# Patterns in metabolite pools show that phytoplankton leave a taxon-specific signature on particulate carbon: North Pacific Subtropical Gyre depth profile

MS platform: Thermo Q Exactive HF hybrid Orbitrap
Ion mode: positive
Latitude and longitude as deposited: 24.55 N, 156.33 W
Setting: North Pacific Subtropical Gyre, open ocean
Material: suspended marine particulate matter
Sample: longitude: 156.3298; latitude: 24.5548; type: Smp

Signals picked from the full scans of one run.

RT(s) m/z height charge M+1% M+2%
3 214.142 5.5e4 - - -
3 163.075 5.4e4 - - -
3 105.034 4.3e4 - - -
3 131.107 4.0e4 - - -
3 173.154 4.0e4 - - -
3 149.133 3.9e4 - - -
3 159.138 2.0e5 - - -
3 187.126 2.0e5 - - -
3 137.133 1.2e5 - - -
3 446.120 7.8e4 - - -
3 520.139 4.4e4 - - -
3 155.143 4.2e4 - - -
3 133.101 4.0e4 - - -
3 170.096 2.7e5 - - -
3 142.004 2.7e5 - - -
3 299.079 2.1e5 - - -
3 103.076 2.0e5 - - -
3 207.032 1.1e5 - - -
3 214.040 6.3e4 - - -
3 214.148 5.9e4 - - -
3 213.281 4.2e4 - - -
3 121.032 7.3e4 - - -
3 255.268 7.0e4 - - -
3 222.697 6.9e4 - - -
3 214.153 4.3e4 - - -
4 199.206 4.9e4 - - -
4 126.066 6.3e5 - - -
4 120.056 4.6e5 - - -
4 164.118 3.5e5 - - -
4 202.109 1.9e5 - - -
4 154.061 1.2e5 - - -
4 180.113 6.1e4 - - -
4 155.118 4.8e4 - - -
4 137.082 3.7e5 - - -
5 156.991 5.6e5 - - -
5 141.984 2.2e5 - - -
5 184.043 2.1e5 - - -
5 213.077 2.1e5 - - -
5 192.124 5.6e4 - - -
6 197.103 6.3e5 1 8 -
6 138.066 5.6e5 - - -
6 150.103 4.5e5 - - -
6 169.977 4.4e5 - - -
6 111.056 3.8e5 - - -
6 125.071 3.8e5 - - -
6 149.082 3.8e5 - - -
6 165.983 2.9e5 - - -
6 151.098 2.9e5 - - -
6 136.087 2.7e5 - - -
6 167.093 2.5e5 - - -
6 182.136 2.2e5 - - -
6 152.082 2.2e5 - - -
6 166.098 1.9e5 - - -
6 153.077 1.8e5 - - -
6 148.087 1.8e5 - - -
6 163.098 1.8e5 - - -
6 155.082 1.7e5 - - -
6 169.108 1.7e5 - - -
6 153.114 1.4e5 - - -
6 126.972 1.3e5 - - -
6 97.040 1.3e5 - - -
6 146.961 1.2e5 - - -
6 135.067 1.2e5 - - -
6 141.102 1.2e5 - - -
6 96.056 1.2e5 - - -
6 134.071 1.1e5 - - -
6 177.114 7.9e4 - - -
6 150.066 7.2e4 - - -
6 193.109 6.9e4 - - -
6 214.054 6.2e4 - - -
6 175.098 6.2e4 - - -
6 110.519 6.0e4 - - -
6 186.124 5.8e4 - - -
6 137.071 5.6e4 - - -
6 217.120 5.1e4 - - -
6 180.124 5.0e4 - - -
6 177.077 4.5e4 - - -
6 144.077 3.1e5 - - -
6 129.102 2.8e5 - - -
6 130.098 2.4e5 - - -
6 101.035 2.3e5 - - -
6 200.972 1.6e5 - - -
6 224.037 7.3e4 - - -
6 141.077 6.4e4 - - -
6 165.077 6.0e4 - - -
6 225.098 5.7e4 - - -
6 183.088 5.7e4 - - -
6 139.062 5.6e4 - - -
6 209.104 4.7e4 - - -
6 133.076 4.2e4 - - -
6 204.125 4.1e4 - - -
6 127.087 6.2e5 - - -
6 113.108 5.3e5 - - -
6 226.053 4.0e5 - - -
6 110.072 3.3e5 - - -
6 142.061 1.8e5 - - -
6 141.066 1.6e5 - - -
6 130.050 8.1e4 - - -
6 164.082 7.3e4 - - -
6 108.056 7.2e4 - - -
